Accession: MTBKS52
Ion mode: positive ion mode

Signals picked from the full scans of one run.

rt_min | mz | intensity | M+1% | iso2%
3.55 | 594.802 | 4.7e1 | - | -
3.55 | 127.078 | 4.5e1 | - | -
3.55 | 163.099 | 4.3e1 | - | -
3.55 | 541.165 | 1.5e1 | - | -
3.55 | 219.075 | 1.5e1 | - | -
3.56 | 743.214 | 7.2e1 | - | -
3.56 | 141.960 | 3.9e1 | - | -
3.57 | 162.026 | 3.9e1 | - | -
3.59 | 293.124 | 6.1e1 | - | -
3.60 | 1216.247 | 5.1e1 | - | -
3.60 | 614.156 | 4.8e1 | - | -
3.60 | 724.076 | 2.0e1 | - | -
3.60 | 318.042 | 2.0e1 | - | -
3.61 | 1214.216 | 7.8e1 | 90 | -
3.61 | 603.141 | 4.0e1 | - | -
3.61 | 681.085 | 3.7e1 | - | -
3.61 | 680.082 | 3.6e1 | - | -
3.61 | 437.177 | 3.5e1 | - | -
3.61 | 1183.275 | 2.0e1 | - | -
3.62 | 427.172 | 3.9e1 | - | -
3.63 | 1018.346 | 2.6e1 | - | -
3.63 | 457.114 | 1.6e1 | - | -
3.64 | 439.206 | 7.4e1 | - | -
3.64 | 440.187 | 3.4e1 | - | -
3.64 | 130.163 | 2.0e1 | - | -
3.65 | 727.218 | 7.0e1 | - | -
3.68 | 452.176 | 6.9e1 | - | -
3.68 | 128.953 | 3.7e1 | - | -
3.69 | 191.144 | 4.8e1 | - | -
3.69 | 209.155 | 4.7e1 | - | -
3.69 | 457.124 | 1.5e1 | - | -
3.70 | 565.165 | 2.0e1 | - | -
3.70 | 774.224 | 3.4e1 | - | -
3.70 | 147.047 | 3.3e1 | - | -
3.73 | 437.210 | 7.7e1 | - | -
3.73 | 130.967 | 3.5e1 | - | -
3.75 | 158.965 | 7.8e1 | - | -
3.75 | 141.962 | 5.4e1 | - | -
3.75 | 727.218 | 3.8e1 | - | -
3.75 | 111.989 | 1.6e1 | - | -
